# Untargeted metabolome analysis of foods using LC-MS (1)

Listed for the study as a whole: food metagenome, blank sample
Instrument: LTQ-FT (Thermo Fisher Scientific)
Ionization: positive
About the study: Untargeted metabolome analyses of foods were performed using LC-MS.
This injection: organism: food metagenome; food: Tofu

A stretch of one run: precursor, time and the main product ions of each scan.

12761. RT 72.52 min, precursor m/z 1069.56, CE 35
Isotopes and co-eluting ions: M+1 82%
strong (>30%): 667.4902 692.1421 854.3242
medium (5-30%): 386.3997

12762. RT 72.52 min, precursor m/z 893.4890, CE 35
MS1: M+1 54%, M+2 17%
strong (>30%): 423.5026 591.2837 598.8394 817.6306 876.0771
medium (5-30%): 735.7786 875.3862

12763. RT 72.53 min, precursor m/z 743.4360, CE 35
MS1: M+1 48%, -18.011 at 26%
strong (>30%): 353.3817 423.3495 599.0627 640.7653 710.9493
medium (5-30%): 293.1624 413.0940 460.6826 563.8408 564.6225 581.6898 597.5468 653.3403 725.5613

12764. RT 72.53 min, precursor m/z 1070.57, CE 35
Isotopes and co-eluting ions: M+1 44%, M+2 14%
strong (>30%): 684.1997 778.1937 857.1888 931.6669

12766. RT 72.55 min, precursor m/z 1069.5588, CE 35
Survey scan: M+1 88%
strong (>30%): 350.3040 698.7339
medium (5-30%): 1005.4519

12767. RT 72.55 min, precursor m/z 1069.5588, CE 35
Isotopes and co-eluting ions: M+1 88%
strong (>30%): 410.2263 904.6002 915.3580 934.4636 956.9518
medium (5-30%): 862.5945

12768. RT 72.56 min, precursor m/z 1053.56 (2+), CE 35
strong (>30%): 1962.0715 1988.0712 1988.7644
medium (5-30%): 1857.7965 1940.1447 1946.2150 1952.1429 1958.0603 1966.0739 1982.2654 1983.8817 1985.9630 1991.5144 1997.5115

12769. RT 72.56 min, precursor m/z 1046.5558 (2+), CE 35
strong (>30%): 1857.2045 1943.3898 1950.3977 1972.1661 1981.2279 1983.1879 1992.1458 1993.0979 1997.3469
medium (5-30%): 1913.6288 1930.6327 1947.6432 1959.6539 1970.0216

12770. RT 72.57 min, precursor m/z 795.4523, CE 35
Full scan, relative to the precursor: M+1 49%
strong (>30%): 439.3544 597.3926
medium (5-30%): 421.3364 615.0245
weak (<5%): 245.3007 257.2300 335.3252 339.1379 381.4623 409.2951 579.3759 633.1815 758.4381 777.1743

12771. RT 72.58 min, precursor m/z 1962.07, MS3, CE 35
strong (>30%): 1956.6863
medium (5-30%): 1742.7131 1753.9243 1821.1184 1902.1440 1907.3914 1919.6753 1924.8171 1931.1311 1944.5266 1945.2268 1956.0347 1957.9277 1959.0208

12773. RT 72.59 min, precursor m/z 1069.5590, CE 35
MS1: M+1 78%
strong (>30%): 686.5093

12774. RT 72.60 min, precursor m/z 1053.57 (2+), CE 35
strong (>30%): 1996.2385
medium (5-30%): 1902.2351 1922.0481 1929.5748 1954.6682 1964.4259 1974.2576 1977.9279
weak (<5%): 1310.8770 1909.2369 1958.2089 1966.7775 1972.5833 1989.2659
